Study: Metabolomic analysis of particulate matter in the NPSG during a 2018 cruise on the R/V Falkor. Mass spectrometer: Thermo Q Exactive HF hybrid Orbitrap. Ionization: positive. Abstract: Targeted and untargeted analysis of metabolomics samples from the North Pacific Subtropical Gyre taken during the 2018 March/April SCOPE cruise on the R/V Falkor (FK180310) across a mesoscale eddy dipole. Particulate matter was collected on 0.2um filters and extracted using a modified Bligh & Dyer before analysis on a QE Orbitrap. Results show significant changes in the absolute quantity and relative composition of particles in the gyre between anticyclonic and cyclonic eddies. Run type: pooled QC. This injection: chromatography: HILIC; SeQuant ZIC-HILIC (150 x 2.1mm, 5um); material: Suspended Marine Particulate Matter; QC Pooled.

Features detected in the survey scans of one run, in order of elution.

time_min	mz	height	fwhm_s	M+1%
11.08	292.139	3.2e4	12	-
11.10	177.128	3.8e4	68	-
11.10	239.164	3.0e4	5	-
11.10	138.066	2.8e4	8	-
11.10	105.045	2.6e4	6	-
11.11	129.066	3.1e4	8	-
11.13	318.112	4.8e4	50	-
11.13	232.119	4.3e4	68	-
11.13	228.232	3.4e4	16	-
11.13	147.113	3.1e4	8	-
11.13	122.689	2.6e4	6	-
11.14	199.181	3.4e4	10	-
11.14	406.244	2.8e4	6	-
11.14	222.149	2.7e4	12	-
11.17	106.050	1.3e5	12	-
11.17	118.062	9.4e4	12	-
11.17	238.053	8.4e4	13	-
11.17	128.071	4.4e4	89	-
11.17	320.171	4.4e4	100	-
11.17	167.093	4.0e4	36	-
11.17	269.175	3.1e4	33	-
11.17	390.213	2.7e4	5	-
11.17	153.102	2.6e4	16	-
11.19	180.062	2.1e5	12	-
11.19	126.066	1.2e5	222	-
11.19	302.160	4.3e4	60	-
11.19	408.223	4.1e4	33	-
11.19	678.996	3.3e4	12	-
11.19	311.185	3.3e4	6	-
11.19	249.185	3.0e4	24	-
11.19	245.139	2.9e4	28	-
11.19	117.066	2.5e4	8	-
11.20	123.007	5.6e4	210	-
11.20	297.170	2.7e4	12	-
11.22	88.040	5.3e4	30	-
11.22	354.060	5.1e4	10	-
11.22	284.295	4.0e4	25	-
11.22	145.061	3.1e4	8	-
11.23	126.035	4.3e4	212	-
11.23	60.058	3.5e4	8	-
11.23	85.065	2.7e4	10	-
11.26	125.060	1.1e5	144	-
11.26	416.052	5.3e4	19	-
11.26	81.071	4.9e4	191	-
11.26	163.133	3.3e4	13	-
11.26	183.138	3.2e4	18	-
11.26	143.107	2.9e4	10	-
11.28	151.148	4.3e4	84	-
11.28	499.952	3.4e4	118	-
11.29	348.071	9.7e4	17	-
11.29	117.103	3.3e4	8	-
11.29	135.067	3.3e4	13	-
11.29	354.978	3.2e4	20	-
11.31	346.222	3.7e4	12	-
11.31	123.394	3.3e4	9	-
11.31	207.138	3.0e4	5	-
11.31	165.128	2.8e4	8	-
11.32	160.013	1.1e5	211	-
11.32	179.997	5.0e4	206	-
11.32	278.212	3.6e4	15	-
11.32	163.112	3.4e4	82	-
11.32	503.912	3.3e4	9	-
11.32	108.081	3.0e4	22	-
11.32	145.979	2.9e4	8	-
11.32	137.060	2.8e4	6	-
11.32	129.066	2.7e4	10	-
11.34	216.006	6.7e4	85	-
11.34	223.133	4.2e4	280	-
11.34	163.098	3.7e4	14	-
11.34	119.069	3.7e4	142	-
11.34	63.058	3.4e4	41	-
11.34	88.051	3.1e4	35	-
11.34	197.995	3.0e4	8	-
11.34	224.128	2.9e4	14	-
11.34	368.098	2.7e4	10	-
11.34	242.139	2.6e4	10	-
11.35	215.164	5.8e4	171	-
11.35	144.052	5.1e4	131	-
11.35	64.065	3.5e4	5	-
11.35	170.140	3.2e4	39	-
11.35	261.134	3.1e4	12	-
11.35	366.212	3.0e4	5	-
11.35	153.128	3.0e4	15	-
11.37	133.101	3.8e4	63	-
11.37	280.176	3.0e4	6	-
11.37	130.134	2.6e4	9	-
11.38	285.030	8.5e4	90	-
11.38	313.044	4.7e4	78	-
11.38	146.129	4.4e4	87	-
11.40	138.103	3.4e4	76	-
11.40	209.154	3.2e4	11	-
11.40	227.277	3.2e4	19	-
11.41	121.065	3.6e4	18	-
11.41	294.191	2.6e4	12	-
11.41	678.996	2.6e4	8	-
11.43	156.102	4.1e4	159	-
11.43	352.197	3.0e4	39	-
11.43	480.940	2.6e4	6	-
11.45	190.957	5.6e4	93	-
11.45	175.072	4.9e4	11	-
11.45	101.028	4.2e4	153	-
11.45	148.106	3.4e4	21	-
11.45	96.958	2.9e4	7	-
11.46	111.056	1.0e5	231	-
11.46	139.112	9.1e4	428	-
11.46	185.117	6.0e4	433	-
11.46	157.980	5.2e4	208	-
11.46	161.014	4.1e4	5	-
11.46	168.102	3.5e4	30	-
11.48	176.103	8.7e4	12	-
11.48	284.988	5.2e4	70	-
11.48	122.689	3.6e4	12	-
11.49	159.077	7.6e4	11	-
11.49	143.067	7.4e4	107	-
11.49	350.181	3.3e4	20	-
11.49	154.098	3.1e4	30	-
11.49	243.207	3.1e4	7	-
11.49	357.099	3.0e4	8	-
11.49	100.040	2.8e4	5	-
11.51	166.083	4.1e4	15	-
11.51	382.244	3.3e4	31	-
11.51	105.066	3.2e4	16	-
11.51	353.982	3.1e4	20	-
11.51	85.077	3.0e4	18	-
11.51	368.228	3.0e4	16	-
11.51	316.176	2.7e4	11	-
11.51	165.128	2.7e4	5	-
11.52	102.055	1.0e5	13	-
11.52	183.138	3.0e4	40	-
11.52	88.088	2.8e4	9	-
11.52	160.097	2.7e4	11	-
11.54	252.083	1.0e5	9	-
11.54	292.063	4.4e4	9	-
11.54	177.091	3.3e4	12	-
11.54	172.133	3.2e4	15	-
11.54	456.959	3.0e4	6	-
11.54	420.259	2.9e4	8	-
11.55	211.057	1.0e5	10	-
11.55	197.995	3.2e4	16	-
11.55	113.097	2.6e4	7	-
11.57	259.031	4.5e4	13	-
11.57	311.186	2.6e4	5	-
11.60	137.056	3.8e4	144	-
11.60	117.103	3.1e4	13	-
11.60	148.087	3.0e4	9	-
11.61	285.145	5.3e4	10	-
11.61	243.017	4.0e4	96	-
11.61	329.964	3.3e4	73	-
11.61	167.062	3.0e4	7	-
11.61	65.012	2.8e4	7	-
11.63	96.081	3.9e4	44	-
11.64	85.065	2.8e4	18	-
11.66	398.968	3.7e4	107	-
11.66	120.033	3.5e4	21	-
11.66	140.997	3.2e4	25	-
11.67	180.102	4.5e4	133	-
11.67	153.074	3.3e4	28	-
11.67	192.138	3.1e4	21	-
11.67	354.978	3.1e4	6	-
11.67	242.139	2.9e4	8	-
11.70	169.050	6.9e4	106	-
11.70	91.543	3.9e4	30	-
11.70	503.912	3.6e4	17	-
11.70	206.103	3.1e4	10	-
11.70	236.953	2.7e4	9	-
11.72	99.041	3.3e4	13	-
11.72	249.185	3.0e4	31	-
11.72	336.096	2.7e4	5	-
11.73	364.197	3.0e4	32	-
11.73	245.139	2.9e4	15	-
11.73	267.977	2.8e4	16	-
11.73	356.280	2.7e4	14	-
11.75	151.098	3.3e4	12	-
11.75	241.107	3.2e4	10	-
11.75	129.066	3.1e4	5	-
11.75	100.040	2.9e4	13	-
11.75	88.088	2.7e4	14	-
11.76	184.073	1.6e5	17	-
11.76	418.160	1.0e5	10	-
11.76	292.176	8.8e4	143	-
11.76	163.033	7.2e4	210	-
11.76	95.050	6.0e4	193	-
11.76	152.047	4.6e4	217	-
11.76	112.062	4.4e4	19	-
11.76	104.107	4.4e4	17	-
11.76	301.165	4.4e4	105	-
11.76	371.187	4.1e4	10	-
11.76	162.076	3.5e4	6	-
11.78	134.045	1.9e5	12	-
11.78	88.040	5.6e4	15	-
11.78	96.056	3.3e4	39	-
11.80	107.050	2.8e4	8	-
11.81	197.041	3.9e4	8	-
11.83	267.159	4.6e4	79	-
11.83	172.097	4.1e4	111	-
11.83	202.180	3.9e4	136	-
11.83	311.186	3.6e4	8	-
11.83	202.108	3.6e4	37	-
11.83	149.060	3.4e4	16	-
11.83	148.087	3.0e4	5	-
